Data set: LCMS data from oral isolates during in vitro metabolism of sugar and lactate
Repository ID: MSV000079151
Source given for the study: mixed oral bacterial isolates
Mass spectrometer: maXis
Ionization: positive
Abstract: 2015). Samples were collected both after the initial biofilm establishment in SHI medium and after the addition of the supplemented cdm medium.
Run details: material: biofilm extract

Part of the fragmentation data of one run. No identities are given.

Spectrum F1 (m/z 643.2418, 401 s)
{"productMz": [144.079, 160.040, 187.102, 239.120, 241.131, 250.086, 254.076, 279.841, 303.101, 305.110, 313.126, 320.908, 364.059, 389.152, 459.190, 477.290, 640.996, 643.237],
 "I": [35, 41, 46, 39, 36, 37, 100, 39, 38, 35, 40, 39, 45, 39, 36, 40, 36, 90]}

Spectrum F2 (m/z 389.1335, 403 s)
{"productMz": [101.944, 137.058, 167.024, 224.943, 229.926, 252.050, 256.920, 259.062, 268.943, 315.904, 341.897, 346.987, 349.002, 353.071, 365.165, 369.097, 379.139, 389.132],
 "I": [9, 12, 9, 11, 10, 11, 10, 10, 9, 9, 10, 10, 9, 9, 10, 9, 12, 100]}

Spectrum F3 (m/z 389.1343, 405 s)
{"productMz": [160.986, 166.017, 180.070, 186.961, 201.930, 201.989, 249.867, 252.005, 254.051, 259.924, 264.085, 265.086, 266.098, 314.833, 325.075, 343.101, 361.099, 389.131],
 "I": [3, 3, 3, 3, 3, 3, 3, 3, 3, 3, 24, 6, 3, 3, 3, 3, 3, 100]}

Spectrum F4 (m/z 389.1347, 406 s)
{"productMz": [138.029, 149.040, 156.080, 202.992, 236.053, 238.929, 246.095, 247.937, 264.084, 264.147, 265.090, 266.087, 318.986, 342.934, 344.090, 355.802, 386.288, 389.132],
 "I": [1, 1, 1, 1, 1, 1, 1, 1, 31, 1, 6, 2, 1, 1, 1, 1, 1, 100]}

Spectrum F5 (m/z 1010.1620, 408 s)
{"productMz": [181.075, 264.084, 265.088, 321.079, 377.912, 389.131, 389.203, 390.138, 462.998, 473.536, 622.039, 622.116, 632.644, 689.010, 803.644, 808.985, 846.863, 986.075],
 "I": [10, 36, 13, 9, 10, 100, 9, 18, 11, 11, 10, 12, 15, 9, 10, 9, 9, 10]}

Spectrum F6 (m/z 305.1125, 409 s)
{"productMz": [99.063, 121.021, 164.983, 167.008, 175.108, 175.912, 182.998, 202.131, 203.063, 234.974, 259.985, 263.921, 266.069, 273.068, 277.085, 283.110, 284.928, 305.112],
 "I": [9, 13, 11, 11, 9, 9, 9, 11, 11, 12, 12, 8, 9, 10, 8, 9, 10, 100]}

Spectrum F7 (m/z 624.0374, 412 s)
{"productMz": [351.960, 393.971, 455.984, 475.989, 477.990, 540.004, 541.008, 558.018, 622.029],
 "I": [4, 4, 4, 7, 4, 13, 3, 6, 100]}

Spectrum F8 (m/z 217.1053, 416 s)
{"productMz": [94.900, 105.031, 112.990, 125.039, 128.986, 154.082, 176.996, 183.068, 187.124, 192.018, 193.009, 194.911, 206.927, 217.104],
 "I": [10, 9, 6, 7, 10, 9, 11, 11, 13, 8, 12, 10, 9, 100]}

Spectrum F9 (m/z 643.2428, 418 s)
{"productMz": [160.038, 178.051, 227.120, 263.989, 269.127, 270.112, 270.137, 272.104, 287.140, 289.146, 298.039, 331.128, 332.137, 354.096, 362.914, 448.179, 469.526, 571.972],
 "I": [42, 39, 54, 26, 39, 39, 34, 50, 100, 27, 28, 45, 29, 33, 31, 27, 30, 26]}

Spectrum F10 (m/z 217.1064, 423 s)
{"productMz": [122.094, 135.010, 135.089, 142.980, 160.963, 168.924, 174.995, 177.006, 177.131, 177.187, 178.998, 182.984, 184.014, 186.034, 192.065, 194.949, 198.189, 217.105],
 "I": [15, 12, 10, 10, 9, 10, 12, 10, 9, 11, 8, 13, 11, 13, 9, 9, 11, 100]}

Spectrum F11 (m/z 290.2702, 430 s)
{"productMz": [91.982, 155.975, 165.006, 170.098, 179.009, 200.871, 206.927, 228.233, 238.979, 241.057, 242.127, 242.250, 243.248, 257.929, 261.010, 275.197, 280.104, 290.272],
 "I": [12, 12, 12, 12, 12, 21, 10, 10, 11, 12, 10, 24, 12, 12, 13, 12, 13, 100]}

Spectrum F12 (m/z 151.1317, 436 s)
{"productMz": [106.063, 117.067, 120.078, 122.094, 132.012, 134.096, 134.941, 135.104, 136.106, 151.131],
 "I": [3, 3, 14, 5, 4, 29, 4, 100, 9, 26]}

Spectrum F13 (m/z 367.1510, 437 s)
{"productMz": [105.072, 114.992, 132.046, 148.038, 168.067, 174.018, 191.039, 202.046, 221.088, 274.134, 306.116, 314.110, 339.115, 340.114, 345.919, 360.071, 365.137, 367.150],
 "I": [10, 10, 10, 20, 10, 21, 10, 16, 10, 12, 11, 11, 19, 13, 11, 11, 18, 100]}

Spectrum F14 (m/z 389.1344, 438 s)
{"productMz": [107.064, 110.975, 149.025, 158.005, 178.947, 243.026, 247.927, 261.054, 264.080, 305.242, 322.975, 346.082, 358.005, 370.267, 385.134, 387.141, 387.250, 389.130],
 "I": [11, 18, 11, 16, 11, 11, 11, 11, 17, 11, 16, 14, 11, 12, 11, 17, 11, 100]}

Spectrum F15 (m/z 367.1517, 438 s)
{"productMz": [130.034, 140.028, 147.055, 164.035, 173.033, 176.035, 193.061, 221.091, 233.078, 249.051, 258.888, 263.051, 299.122, 305.110, 306.115, 308.021, 365.139, 367.148],
 "I": [26, 14, 37, 15, 26, 15, 20, 21, 17, 14, 17, 14, 14, 24, 26, 17, 22, 100]}

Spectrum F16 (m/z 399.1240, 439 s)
{"productMz": [158.063, 159.068, 184.025, 190.949, 202.046, 204.996, 213.930, 217.978, 242.979, 250.010, 283.948, 340.977, 350.897, 360.668, 370.972, 378.005, 379.135, 399.120],
 "I": [14, 15, 17, 14, 14, 17, 17, 15, 15, 16, 16, 15, 18, 17, 16, 19, 18, 100]}

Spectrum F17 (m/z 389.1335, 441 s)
{"productMz": [149.028, 174.968, 204.853, 209.027, 223.088, 223.977, 241.941, 255.000, 271.757, 286.145, 307.992, 320.010, 349.006, 351.199, 352.121, 386.133, 387.135, 389.137],
 "I": [11, 11, 9, 10, 10, 10, 11, 15, 12, 13, 10, 14, 9, 12, 10, 32, 100, 18]}

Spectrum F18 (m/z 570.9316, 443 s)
{"productMz": [156.989, 180.027, 235.991, 316.821, 316.929, 318.927, 318.986, 334.942, 377.011, 382.904, 391.114, 415.962, 451.030, 468.108, 535.509, 556.166, 569.145, 570.931],
 "I": [11, 14, 11, 14, 100, 34, 19, 15, 13, 11, 12, 11, 12, 11, 14, 11, 13, 15]}

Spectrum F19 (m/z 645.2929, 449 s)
{"productMz": [158.910, 283.170, 317.828, 337.901, 360.310, 386.338, 392.469, 419.969, 463.204, 475.995, 478.212, 500.527, 557.909, 581.171, 581.247, 582.231, 613.259, 616.169],
 "I": [48, 42, 51, 44, 46, 42, 64, 48, 67, 45, 42, 44, 45, 41, 100, 55, 59, 48]}

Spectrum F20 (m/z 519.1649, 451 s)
{"productMz": [102.969, 137.058, 142.999, 172.108, 225.000, 315.077, 324.099, 348.909, 351.017, 353.321, 383.145, 422.170, 456.078, 458.095, 460.039, 466.108, 492.275, 519.161],
 "I": [12, 11, 15, 13, 11, 11, 12, 11, 12, 16, 18, 12, 15, 11, 12, 13, 11, 100]}

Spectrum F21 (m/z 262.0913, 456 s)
{"productMz": [103.945, 105.045, 107.976, 121.994, 141.028, 152.000, 156.045, 161.004, 167.034, 179.995, 184.028, 201.057, 219.054, 221.035, 234.054, 253.052, 253.077, 262.091],
 "I": [52, 50, 95, 91, 70, 78, 48, 50, 50, 50, 100, 57, 53, 63, 48, 50, 49, 62]}

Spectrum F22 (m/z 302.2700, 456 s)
{"productMz": [117.067, 121.008, 121.067, 141.987, 177.908, 197.092, 207.110, 233.065, 241.004, 241.078, 242.248, 245.992, 255.957, 260.026, 268.966, 300.221, 300.283, 302.269],
 "I": [12, 13, 12, 13, 16, 11, 11, 12, 11, 12, 13, 17, 13, 11, 14, 12, 11, 100]}

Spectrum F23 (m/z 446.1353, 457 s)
{"productMz": [133.008, 191.153, 225.161, 228.055, 270.080, 273.048, 274.889, 337.974, 368.097, 382.117, 404.037, 406.016, 421.173, 426.134, 427.143, 427.663, 431.239, 436.150],
 "I": [71, 71, 65, 66, 80, 100, 63, 90, 77, 80, 66, 77, 82, 81, 63, 81, 77, 71]}

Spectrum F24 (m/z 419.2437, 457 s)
{"productMz": [134.080, 149.020, 153.044, 153.976, 172.124, 200.076, 236.059, 256.263, 261.077, 261.103, 303.118, 318.126, 335.138, 353.160, 411.185, 416.676, 417.180, 419.239],
 "I": [14, 18, 11, 13, 23, 12, 14, 16, 11, 12, 16, 11, 13, 17, 13, 12, 19, 100]}

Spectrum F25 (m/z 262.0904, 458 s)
{"productMz": [98.026, 107.975, 135.008, 140.016, 152.000, 158.033, 158.083, 166.016, 170.006, 173.001, 176.951, 184.025, 202.038, 209.006, 230.061, 233.026, 251.087, 253.083],
 "I": [37, 46, 37, 39, 76, 42, 39, 81, 61, 100, 43, 75, 61, 39, 42, 59, 41, 83]}

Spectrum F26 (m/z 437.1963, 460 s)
{"productMz": [116.055, 154.085, 170.023, 188.993, 229.078, 303.115, 321.985, 334.966, 344.219, 347.001, 353.070, 354.916, 365.142, 366.417, 388.920, 390.870, 395.859, 437.192],
 "I": [12, 13, 15, 11, 12, 20, 12, 13, 12, 12, 12, 12, 13, 16, 12, 12, 11, 100]}

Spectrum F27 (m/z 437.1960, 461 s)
{"productMz": [164.035, 166.009, 168.059, 170.015, 209.128, 219.075, 219.116, 292.135, 299.002, 302.062, 306.907, 313.042, 319.096, 388.254, 391.472, 417.265, 426.680, 437.193],
 "I": [12, 11, 13, 13, 15, 12, 11, 13, 14, 11, 18, 16, 21, 13, 12, 12, 15, 100]}

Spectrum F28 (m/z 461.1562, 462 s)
{"productMz": [118.044, 154.060, 167.031, 172.997, 173.078, 241.035, 251.986, 258.879, 330.081, 335.958, 336.102, 344.138, 357.158, 379.038, 399.896, 402.216, 432.877, 461.151],
 "I": [18, 17, 19, 15, 14, 16, 17, 15, 15, 21, 30, 16, 17, 19, 15, 15, 17, 100]}

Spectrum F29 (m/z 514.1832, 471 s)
{"productMz": [137.062, 172.965, 206.087, 255.117, 262.107, 305.109, 325.154, 353.111, 353.197, 417.969, 435.830, 441.010, 480.207, 486.104, 487.083, 493.201, 494.189, 514.177],
 "I": [12, 16, 13, 15, 31, 14, 13, 15, 13, 13, 12, 13, 16, 17, 14, 15, 13, 100]}

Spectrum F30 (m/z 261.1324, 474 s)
{"productMz": [119.085, 137.900, 145.987, 147.078, 178.929, 193.004, 201.063, 202.955, 203.145, 204.944, 219.951, 222.048, 222.191, 233.190, 240.013, 242.096, 259.254, 261.129],
 "I": [12, 12, 11, 8, 8, 9, 7, 8, 11, 10, 7, 9, 12, 7, 8, 7, 9, 100]}
